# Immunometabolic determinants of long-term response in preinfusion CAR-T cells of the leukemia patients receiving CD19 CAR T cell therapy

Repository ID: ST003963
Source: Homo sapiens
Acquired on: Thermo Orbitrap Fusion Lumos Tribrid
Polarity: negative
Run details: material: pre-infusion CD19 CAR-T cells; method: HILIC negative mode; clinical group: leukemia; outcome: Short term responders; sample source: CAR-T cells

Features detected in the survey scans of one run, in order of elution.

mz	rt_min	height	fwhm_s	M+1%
236.9922	9.82	9.3e4	18	-
320.9717	9.82	9.3e4	16	31
298.9189	9.82	7.6e4	27	-
402.9750	9.82	5.0e4	11	-
278.9857	9.82	4.5e4	34	-
336.9504	9.82	3.9e4	20	-
201.0350	9.82	3.4e4	11	-
262.9606	9.82	3.4e4	27	-
344.0386	9.82	3.2e4	12	-
128.0354	9.82	2.1e5	10	-
202.4737	9.82	6.5e4	23	-
187.0100	9.82	6.4e4	19	-
201.6871	9.82	5.6e4	4	-
201.0369	9.82	3.0e4	11	-
255.9487	9.83	4.2e4	20	-
180.9577	9.83	3.4e4	18	-
184.0103	9.84	5.4e4	18	-
358.9276	9.84	4.0e4	13	-
285.0260	9.85	2.9e4	20	-
91.0302	9.87	1.5e5	3	-
410.9539	9.87	3.3e4	27	-
111.0200	9.88	3.2e5	4	-
101.0244	9.88	1.6e5	8	-
202.1093	9.88	3.6e4	19	-
201.0307	9.90	2.9e4	6	-
124.1220	9.91	2.1e5	9	6
111.0088	9.92	1.8e5	6	-
73.0295	9.92	1.2e5	6	-
130.9573	9.94	4.1e4	28	-
115.0401	9.96	2.0e5	3	-
128.0354	9.96	1.9e5	6	-
124.1219	9.97	1.9e5	2	-
202.0572	9.99	1.2e5	9	-
124.0405	9.99	1.8e5	34	-
201.6843	9.99	6.3e4	12	-
342.9663	9.99	5.7e4	34	-
352.9217	9.99	2.8e4	8	-
115.0401	10.00	2.0e5	13	7
320.9010	10.00	3.4e4	26	-
124.1219	10.01	1.9e5	3	-
202.0477	10.01	5.2e4	6	-
350.9327	10.01	2.8e4	27	-
202.0611	10.04	1.6e5	12	-
121.0296	10.05	2.0e5	17	-
129.0558	10.05	1.7e5	20	-
91.0302	10.05	1.4e5	4	-
124.1219	10.07	2.0e5	6	-
101.0244	10.07	1.6e5	8	-
111.0200	10.07	3.3e5	3	-
73.0295	10.07	1.4e5	24	-
91.0302	10.09	1.5e5	6	-
129.0557	10.10	1.5e5	6	-
191.0300	10.12	3.4e4	52	-
197.0493	10.12	3.0e4	37	-
202.4757	10.14	3.9e4	6	-
124.1219	10.16	2.1e5	2	-
111.0200	10.16	3.2e5	12	-
201.6819	10.16	3.6e4	3	-
111.0088	10.17	3.2e5	66	-
201.6851	10.18	5.1e4	15	-
124.1219	10.19	1.9e5	4	-
179.0381	10.20	6.9e4	56	-
88.0040	10.21	2.4e5	12	-
91.0302	10.22	1.4e5	4	-
121.0295	10.23	2.0e5	3	-
112.9993	10.24	2.9e5	53	-
243.9311	10.25	7.0e4	95	-
113.0214	10.25	3.8e4	65	-
132.8679	10.25	3.5e4	21	-
96.9760	10.26	2.8e4	5	-
117.0194	10.28	3.0e5	169	4
330.8691	10.28	3.9e4	103	-
124.1219	10.29	1.8e5	7	-
191.0279	10.30	3.9e4	8	-
231.9783	10.31	9.0e4	151	-
286.8983	10.31	2.8e4	123	-
91.0302	10.32	1.5e5	10	7
115.0401	10.35	1.8e5	11	-
202.0459	10.35	4.0e4	10	-
128.0353	10.37	1.9e5	6	-
88.0040	10.39	2.5e5	11	-
106.0411	10.39	5.1e4	12	-
121.0295	10.40	2.0e5	16	-
111.0200	10.43	3.2e5	2	-
128.0353	10.43	1.9e5	4	-
124.0404	10.46	2.3e5	19	-
91.0302	10.47	1.4e5	6	-
124.1219	10.49	2.0e5	10	-
128.0354	10.51	1.9e5	5	-
210.9098	10.52	2.3e5	112	-
88.0040	10.52	2.3e5	2	-
124.1219	10.54	1.9e5	5	-
124.0404	10.55	2.1e5	8	-
236.9712	10.55	1.2e5	153	-
158.9391	10.55	3.9e4	13	-
201.9586	10.55	3.5e4	11	-
208.9208	10.56	6.3e4	67	-
291.9887	10.56	3.0e4	62	-
115.0401	10.57	1.9e5	6	-
91.0302	10.58	1.4e5	6	-
